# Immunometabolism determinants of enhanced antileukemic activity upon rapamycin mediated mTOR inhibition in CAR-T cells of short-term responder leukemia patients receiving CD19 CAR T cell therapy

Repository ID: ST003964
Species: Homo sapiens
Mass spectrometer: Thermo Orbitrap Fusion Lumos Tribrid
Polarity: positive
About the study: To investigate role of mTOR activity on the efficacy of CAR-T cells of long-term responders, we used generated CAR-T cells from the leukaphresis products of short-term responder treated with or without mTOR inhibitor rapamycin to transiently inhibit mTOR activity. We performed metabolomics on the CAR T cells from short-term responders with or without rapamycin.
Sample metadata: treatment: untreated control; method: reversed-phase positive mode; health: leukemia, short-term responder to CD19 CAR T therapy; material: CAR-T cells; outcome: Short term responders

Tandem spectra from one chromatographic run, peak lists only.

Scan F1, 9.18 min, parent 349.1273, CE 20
197.0491 100
215.0600 22
259.0934 2
266.1172 3
284.1283 8
286.0762 8
293.1002 4
304.0865 6
311.1107 5
329.1211 30
331.1168 4

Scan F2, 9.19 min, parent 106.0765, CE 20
45.0244 4
59.0675 100
62.0590 23
88.0657 8
106.0762 32

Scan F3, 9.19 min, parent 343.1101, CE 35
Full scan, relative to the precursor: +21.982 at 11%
146.0388 8
164.0493 7
173.0213 13
191.0319 74
209.0424 100
227.0531 17

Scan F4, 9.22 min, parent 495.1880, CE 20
343.1097 100
361.1204 2

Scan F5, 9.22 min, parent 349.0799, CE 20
197.0491 100
215.0600 21
266.1176 2
284.1282 8
286.0762 7
293.1002 5
304.0869 5
311.1108 4
329.1212 27
331.1169 3

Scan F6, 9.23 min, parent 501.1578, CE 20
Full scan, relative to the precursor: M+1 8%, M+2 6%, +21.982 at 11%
215.0120 3
259.0929 6
286.0759 12
304.0866 29
331.0686 9
349.0794 78
349.1141 7
350.0803 4
367.0898 100
368.0912 5

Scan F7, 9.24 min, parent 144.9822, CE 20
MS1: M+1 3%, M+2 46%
59.0675 2
62.9289 15
75.0258 4
93.0364 3
99.0437 2
103.9553 42
104.0084 18
121.9659 79
122.0190 100
131.9614 5
144.9819 2

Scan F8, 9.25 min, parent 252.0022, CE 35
55.9343 14
69.0770 7
98.9838 7
104.1067 100
113.9945 9
121.9899 10
129.9892 11
132.0050 56
137.0087 27
138.8172 7
147.9999 12
161.0034 21
163.9671 20

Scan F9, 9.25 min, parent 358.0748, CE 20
161.0031 11
179.0136 10
224.0070 42
225.0148 14
230.0511 13
232.0671 12
242.0175 12
248.0618 82
250.0778 33
251.0853 8
266.0724 7
268.0877 9
282.0673 26
295.0711 50
296.0787 29
313.0813 100
341.0713 17
358.0747 22

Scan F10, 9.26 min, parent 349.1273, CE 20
52.9069 3
175.9922 4
197.0490 100
215.0598 21
284.1278 5
286.0756 7
304.0864 5
308.6984 3
311.1098 4
329.1212 30

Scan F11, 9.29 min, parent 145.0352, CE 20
62.9288 10
75.0258 2
103.9553 29
104.0084 20
121.9659 56
122.0190 100
131.9615 3

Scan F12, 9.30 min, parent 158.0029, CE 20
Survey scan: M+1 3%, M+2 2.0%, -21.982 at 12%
42.0337 6
55.9342 6
56.9646 9
59.0675 11
61.0831 7
78.9968 22
97.0073 23
97.9910 11
105.0250 6
106.9917 100
111.0390 14
111.9682 5
114.0301 7
114.9711 7
120.0442 9
123.0356 4
125.0022 44
158.0030 3

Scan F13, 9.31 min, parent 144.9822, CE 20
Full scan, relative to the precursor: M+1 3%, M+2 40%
62.9288 9
93.0364 2
103.9553 27
104.0084 18
121.9659 51
122.0190 100
131.9614 3

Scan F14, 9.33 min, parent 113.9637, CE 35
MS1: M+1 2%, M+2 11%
40.9871 4
41.0385 3
42.0337 12
55.0541 4
58.0649 4
58.9976 5
62.0236 11
62.9895 4
69.0697 4
71.0289 100
72.9369 26
73.0466 30
79.0540 4
80.0342 18
82.0135 6
90.9474 12
91.0571 24
100.0241 5

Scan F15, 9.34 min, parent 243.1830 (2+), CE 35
62.0599 10
81.0697 11
84.0805 4
95.0854 2
102.0911 100
123.1166 31
128.1067 3
196.9320 3
302.1961 17
303.1996 3

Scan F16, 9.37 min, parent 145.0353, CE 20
62.9288 10
75.0259 2
93.0364 2
103.9554 32
104.0084 19
121.9659 58
122.0190 100
131.9615 4

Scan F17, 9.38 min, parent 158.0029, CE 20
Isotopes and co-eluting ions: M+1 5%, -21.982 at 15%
42.0337 3
55.9342 6
56.9647 4
59.0675 6
78.9968 23
95.0853 2
96.9608 6
97.0074 17
97.9908 3
104.0121 2
106.9917 100
111.0389 5
111.9680 5
114.0299 3
114.9714 7
120.0442 3
125.0022 42
139.9819 3

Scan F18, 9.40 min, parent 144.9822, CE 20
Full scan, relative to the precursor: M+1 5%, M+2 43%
62.9288 11
75.0258 2
93.0365 2
103.9553 31
104.0084 18
121.9659 61
122.0190 100
131.9615 4
144.9819 2

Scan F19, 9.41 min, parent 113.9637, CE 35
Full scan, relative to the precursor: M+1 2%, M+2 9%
40.9871 3
41.0384 3
42.0337 13
43.0177 5
55.0540 3
58.0649 3
58.9976 4
62.0235 9
69.0697 3
71.0288 100
72.9369 22
73.0465 23
79.0539 3
80.0341 18
82.0134 6
90.9474 10
91.0570 20
100.0241 5

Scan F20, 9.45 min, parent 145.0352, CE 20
62.9288 12
75.0258 3
93.0364 3
103.9553 35
104.0084 19
121.9659 65
122.0190 100
131.9615 4

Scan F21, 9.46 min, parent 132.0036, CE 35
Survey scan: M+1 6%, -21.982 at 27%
42.0337 44
44.0494 3
56.9646 6
57.9347 2
58.0650 4
72.9369 25
78.9987 6
86.0598 5
88.0040 100
89.0017 23
90.9475 14
97.0093 40
98.0070 7
98.9610 3
106.0144 2
115.9638 48
116.9717 5
117.9593 12

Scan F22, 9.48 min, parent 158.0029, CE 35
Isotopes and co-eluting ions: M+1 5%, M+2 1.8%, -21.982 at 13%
43.0177 5
46.0286 4
55.0541 3
55.9342 13
56.9645 7
57.0697 4
60.9862 9
63.0019 3
67.0540 4
72.9371 3
74.9373 3
75.9352 4
78.9968 80
90.9476 3
97.0073 100
106.9917 29
116.9662 4
125.0022 14

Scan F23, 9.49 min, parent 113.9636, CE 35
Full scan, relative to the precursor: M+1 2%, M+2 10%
40.9871 4
42.0337 12
43.0178 2
44.0130 4
55.0541 2
58.0649 3
58.9976 4
61.0102 2
62.0236 10
71.0289 100
72.9369 15
73.0466 20
79.0541 3
80.0341 15
82.0135 8
90.9474 8
91.0571 17
100.0241 5

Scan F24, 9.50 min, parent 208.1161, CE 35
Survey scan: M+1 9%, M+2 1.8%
42.0337 8
84.9595 52
102.9700 4
104.0573 14
108.0522 9
121.0839 100
132.0522 8
162.1104 5

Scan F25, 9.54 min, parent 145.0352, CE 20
62.9288 13
75.0258 3
93.0363 2
103.9553 36
104.0084 19
121.9659 71
122.0190 100
131.9615 4

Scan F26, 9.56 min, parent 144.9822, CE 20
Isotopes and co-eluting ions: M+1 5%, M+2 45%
62.9288 13
75.0258 2
93.0363 2
103.9553 38
104.0084 20
121.9659 74
122.0190 100
131.9614 5
144.9818 3

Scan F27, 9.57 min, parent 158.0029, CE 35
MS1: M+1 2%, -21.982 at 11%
42.9664 3
43.0178 3
46.0287 5
55.9342 10
56.9647 5
57.0697 4
60.9863 6
63.0019 3
70.0650 3
72.9370 4
74.9375 3
78.9968 76
92.9479 3
95.0853 5
97.0074 100
106.9917 29
116.9661 3
125.0022 12

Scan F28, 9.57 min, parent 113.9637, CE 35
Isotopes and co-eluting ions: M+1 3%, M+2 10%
40.9871 3
42.0337 11
43.0177 3
44.0130 4
55.0541 3
58.0649 4
58.9976 4
62.0236 9
69.0697 4
71.0289 100
72.9369 17
73.0466 22
79.0540 3
80.0341 17
82.0135 6
90.9474 8
91.0571 18
100.0242 5

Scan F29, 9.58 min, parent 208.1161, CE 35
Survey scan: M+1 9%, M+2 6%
42.0337 7
79.0540 3
84.9595 100
102.9700 8
104.0573 12
108.0522 6
121.0839 77
132.0522 7
162.1106 4

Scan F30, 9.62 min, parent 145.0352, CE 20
62.9289 15
75.0258 3
103.9554 44
104.0084 20
121.9659 84
122.0190 100
131.9614 5

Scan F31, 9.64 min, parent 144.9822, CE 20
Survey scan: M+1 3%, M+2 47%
62.9288 12
75.0259 2
93.0363 2
103.9553 36
104.0084 18
121.9659 68
122.0190 100
131.9614 4
144.9819 2

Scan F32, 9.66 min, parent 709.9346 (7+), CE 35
106.0494 49
129.1017 50
635.5245 40
655.5464 51
655.7467 90
655.9473 100
656.1479 55
769.8885 34
773.6463 36
773.8962 56
774.1468 46
774.3964 31
778.8846 32
822.4045 32
826.4297 44
826.6810 33
830.9043 83
831.4067 66

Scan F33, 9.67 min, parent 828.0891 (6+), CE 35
129.1020 96
769.3929 33
769.6420 43
773.6461 42
773.8964 71
774.1469 47
819.4315 32
821.9130 31
825.2535 36
826.4307 61
828.0891 61
830.9044 100
831.4064 79
935.9726 56
936.4750 51
950.8131 31
993.5057 49
1005.4476 32

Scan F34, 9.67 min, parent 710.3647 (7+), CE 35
106.0495 52
129.1018 53
635.3232 33
638.7288 32
655.5451 45
655.7464 100
655.9466 67
656.1472 64
769.3890 33
773.8948 51
774.1461 52
774.3951 33
778.3827 38
822.4011 35
826.4286 37
826.6790 40
830.9026 69
831.4060 59

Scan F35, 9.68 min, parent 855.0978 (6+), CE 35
129.1021 100
149.6081 43
773.8971 37
796.6462 45
830.9042 83
831.4078 84
834.4316 39
841.0898 51
841.2581 40
842.9233 39
845.9260 51
846.0920 58
846.2604 40
846.4315 38
853.4338 42
935.9725 57
936.4755 64
1005.4465 41

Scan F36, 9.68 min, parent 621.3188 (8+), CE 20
106.0495 13
618.8165 14
618.9415 46
619.0666 40
619.1921 49
619.3171 28
621.3175 35
661.3458 11
676.3511 13
676.4938 13
676.6361 15
690.7861 9
694.6415 43
694.7845 93
694.9277 90
695.0707 100
695.2137 51
695.3571 17

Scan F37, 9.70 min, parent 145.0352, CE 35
121.9660 100
122.0189 95
131.9615 4
145.0350 6

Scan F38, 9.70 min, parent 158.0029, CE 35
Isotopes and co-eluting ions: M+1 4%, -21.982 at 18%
43.0178 4
46.0286 4
55.9342 11
56.9646 8
57.0696 4
60.9864 5
67.0541 3
70.0650 4
72.9370 6
75.9352 4
78.9968 68
90.9475 3
95.0855 5
97.0073 100
102.0912 3
106.9917 34
116.9660 5
125.0022 13

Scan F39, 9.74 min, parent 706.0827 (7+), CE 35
129.1022 22
569.2559 26
773.8162 20
774.0162 43
774.2164 60
774.4177 35
785.0230 20
788.0229 33
788.2234 69
788.4244 100
788.6248 41
788.8254 22
811.0415 25
886.3598 63
887.3629 26
887.9610 59
888.4620 51
888.9633 24

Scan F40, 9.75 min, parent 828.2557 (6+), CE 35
129.1020 99
745.3864 45
769.6415 38
773.6456 59
773.8959 61
774.1468 67
819.4327 43
825.0870 39
825.2525 39
826.4307 58
826.6814 45
828.2562 46
830.9042 100
831.4069 58
831.9072 37
935.9738 58
936.4753 47
993.5049 46

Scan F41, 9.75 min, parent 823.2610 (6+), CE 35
129.1019 46
820.5921 24
820.7598 26
886.3607 54
887.9618 100
888.4631 84
888.9645 43
916.6780 22
916.8769 30
917.0784 38
945.5046 25
967.2686 41
967.5198 46
967.7693 28
985.0282 52
985.2781 57
985.5286 37
985.7813 22

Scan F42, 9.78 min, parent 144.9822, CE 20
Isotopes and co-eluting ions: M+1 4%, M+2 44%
62.9288 16
75.0259 4
81.0141 3
93.0363 4
103.9553 54
104.0084 20
121.9659 91
122.0190 100
131.9615 6
144.9819 4

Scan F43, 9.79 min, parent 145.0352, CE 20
62.9288 18
75.0258 4
81.0141 3
93.0364 3
103.9554 56
104.0084 20
121.9659 100
122.0190 100
131.9614 6

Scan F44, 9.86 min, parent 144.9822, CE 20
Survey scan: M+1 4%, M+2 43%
62.9288 18
75.0259 5
81.0141 3
93.0364 4
103.9553 56
104.0084 18
121.9659 100
122.0190 87
131.9614 7
144.9818 4

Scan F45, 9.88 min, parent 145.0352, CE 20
62.9288 15
75.0258 5
81.0140 3
93.0363 4
103.9553 46
104.0084 19
121.9659 96
122.0189 100
131.9614 6

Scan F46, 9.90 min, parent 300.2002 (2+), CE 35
81.0696 12
84.0805 8
89.0595 37
102.0911 100
103.0944 5
115.0388 8
123.1166 57
128.1067 6
133.0856 20
149.6001 10
149.6098 16
149.6199 13
159.0648 17
193.1382 48
202.1070 51
216.1227 42
302.1959 19
324.2166 15

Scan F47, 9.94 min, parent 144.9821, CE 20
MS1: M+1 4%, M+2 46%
62.9289 18
75.0259 6
81.0141 3
93.0364 5
103.9554 53
104.0084 19
121.9659 96
122.0190 100
131.9614 6
144.9819 4

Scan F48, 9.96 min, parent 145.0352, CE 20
62.9288 18
75.0259 4
81.0141 3
93.0364 4
103.9553 54
104.0084 15
121.9659 100
122.0190 76
131.9614 7

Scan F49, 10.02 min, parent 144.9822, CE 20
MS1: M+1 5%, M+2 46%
62.9289 18
75.0259 7
81.0141 2
93.0364 5
103.9554 56
104.0084 15
121.9659 100
122.0190 80
131.9615 6
144.9819 4

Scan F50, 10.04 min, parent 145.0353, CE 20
62.9289 19
75.0259 5
81.0141 2
93.0364 5
103.9554 53
104.0084 14
121.9659 100
122.0190 71
131.9615 7

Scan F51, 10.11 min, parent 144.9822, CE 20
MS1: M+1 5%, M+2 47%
62.9288 18
75.0258 7
81.0141 4
93.0363 6
103.9553 51
104.0084 14
121.9659 100
122.0190 70
131.9614 5
144.9819 4

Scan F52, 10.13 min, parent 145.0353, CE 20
62.9288 19
75.0258 7
81.0140 3
93.0363 6
103.9553 55
104.0084 15
121.9658 100
122.0189 69
131.9614 7

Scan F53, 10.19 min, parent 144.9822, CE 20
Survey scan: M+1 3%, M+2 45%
62.9289 17
75.0259 9
81.0142 3
93.0364 7
103.9554 53
104.0084 14
121.9659 100
122.0190 66
131.9615 6
144.9819 4

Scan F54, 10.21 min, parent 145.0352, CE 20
62.9289 18
75.0258 10
81.0141 3
93.0364 7
103.9554 55
104.0084 13
121.9659 100
122.0190 69
131.9615 7

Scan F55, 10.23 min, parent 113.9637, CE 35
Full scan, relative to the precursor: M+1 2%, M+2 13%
40.9871 3
41.0384 3
42.0337 10
43.0177 3
44.0129 3
55.0541 3
58.9976 4
62.0236 11
69.0697 3
71.0289 100
72.9369 4
73.0466 13
79.0540 4
80.0341 16
82.0135 6
91.0571 12
96.0803 2
100.0241 5

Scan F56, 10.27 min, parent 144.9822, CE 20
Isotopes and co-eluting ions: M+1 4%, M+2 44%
62.9289 19
75.0258 12
81.0141 3
93.0364 9
103.9554 56
104.0084 16
121.9659 100
122.0190 74
131.9615 6
144.9818 4

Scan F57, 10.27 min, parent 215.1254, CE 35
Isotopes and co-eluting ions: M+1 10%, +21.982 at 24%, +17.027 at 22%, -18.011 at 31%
43.0177 100
46.0651 31
55.0176 31
55.0540 31
60.0157 28
60.9318 31
68.9195 26
75.0259 84
81.0697 54
90.9031 31
93.0365 46
93.0695 31
95.0853 59
98.9839 48
105.0697 38
215.1256 82

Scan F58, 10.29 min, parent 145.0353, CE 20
62.9288 18
75.0258 9
81.0141 3
93.0364 7
103.9553 56
104.0084 11
121.9659 100
122.0189 59
131.9614 6

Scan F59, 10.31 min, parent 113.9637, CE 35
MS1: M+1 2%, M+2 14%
40.9871 4
41.0385 3
42.0337 12
43.0177 2
44.0130 3
58.0650 3
58.9976 4
62.0236 9
69.0697 2
71.0289 100
72.9370 3
73.0466 12
79.0540 4
80.0341 16
82.0135 7
91.0571 12
100.0241 4

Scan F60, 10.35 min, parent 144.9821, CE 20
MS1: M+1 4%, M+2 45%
62.9288 18
72.0088 3
75.0259 10
81.0141 3
93.0364 10
103.9554 54
104.0084 15
121.9659 100
122.0190 73
131.9615 6
144.9819 4

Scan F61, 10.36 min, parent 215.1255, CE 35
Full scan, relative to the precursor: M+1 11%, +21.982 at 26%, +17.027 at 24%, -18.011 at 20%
43.0177 100
67.0541 41
75.0259 70
75.0384 28
81.0696 47
84.9352 34
93.0365 68
95.0853 74
97.0646 36
105.0697 40
109.1009 37
123.0800 39
185.7910 35
186.2135 34
211.7533 31
215.1253 40

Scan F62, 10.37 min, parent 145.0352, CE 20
62.9288 19
75.0258 10
81.0141 3
93.0364 9
103.9553 55
104.0084 12
121.9659 100
122.0189 55
131.9614 6

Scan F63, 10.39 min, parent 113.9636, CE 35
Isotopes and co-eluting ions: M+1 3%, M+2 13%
40.9871 4
42.0337 10
43.0177 2
44.0129 3
58.9976 4
62.0236 9
69.0696 3
71.0289 100
72.9369 3
73.0466 13
79.0539 4
80.0341 15
82.0135 7
91.0571 9
100.0240 5

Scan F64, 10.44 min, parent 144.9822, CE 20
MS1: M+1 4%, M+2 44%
62.9288 19
72.0088 2
75.0258 9
81.0141 3
93.0364 7
103.9553 57
104.0084 12
121.9659 100
122.0190 51
131.9615 7
144.9819 4

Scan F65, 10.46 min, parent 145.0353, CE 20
62.9288 19
75.0258 9
81.0140 3
93.0364 8
103.9553 52
104.0084 12
121.9658 100
122.0189 51
131.9614 7

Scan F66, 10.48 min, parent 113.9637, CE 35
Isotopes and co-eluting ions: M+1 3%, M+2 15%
40.9871 3
41.0385 2
42.0337 9
43.0177 2
44.0129 2
58.9975 4
62.0236 7
69.0696 2
71.0289 100
72.9369 4
73.0466 13
79.0540 3
80.0341 16
82.0135 7
91.0571 11
100.0241 5

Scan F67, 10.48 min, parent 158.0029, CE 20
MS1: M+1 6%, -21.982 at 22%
40.0675 4
55.9343 7
78.9968 24
84.1097 5
95.0852 5
96.9608 5
97.0073 18
106.9916 100
114.9713 8
125.0022 48
128.1057 5

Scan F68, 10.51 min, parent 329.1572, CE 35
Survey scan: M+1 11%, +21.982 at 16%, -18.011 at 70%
98.9839 100
123.0413 6
123.0801 2
183.0621 3
197.0779 3

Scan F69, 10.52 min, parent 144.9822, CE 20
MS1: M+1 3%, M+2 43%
62.9288 18
75.0258 9
81.0141 4
93.0364 7
103.9553 56
104.0084 10
121.9659 100
122.0190 49
131.9614 6
144.9819 5

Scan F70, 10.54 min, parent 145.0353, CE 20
62.9288 19
75.0258 9
81.0141 4
93.0364 7
103.9553 55
104.0084 10
121.9658 100
122.0189 49
131.9615 7

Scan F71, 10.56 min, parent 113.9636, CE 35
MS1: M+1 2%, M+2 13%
40.9871 3
42.0337 11
43.0177 2
58.9976 5
61.0102 2
62.0236 12
69.0696 3
71.0288 100
72.9368 3
73.0465 12
79.0540 3
80.0341 17
82.0135 7
91.0571 11
100.0241 4

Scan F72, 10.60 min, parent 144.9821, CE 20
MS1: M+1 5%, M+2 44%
62.9288 18
75.0258 6
81.0141 3
93.0364 6
103.9553 54
104.0084 9
121.9659 100
122.0189 42
131.9615 6
144.9818 4

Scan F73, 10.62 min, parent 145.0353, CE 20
62.9288 19
75.0258 6
81.0141 4
93.0364 4
103.9553 51
104.0084 8
121.9659 100
122.0189 42
131.9614 7

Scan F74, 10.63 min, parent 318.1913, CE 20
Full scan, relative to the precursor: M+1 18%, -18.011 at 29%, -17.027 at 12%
97.0644 65
101.0594 100
118.0167 26
137.0958 62
141.0911 48
155.1070 33
169.0858 46
179.1060 41
287.9346 31
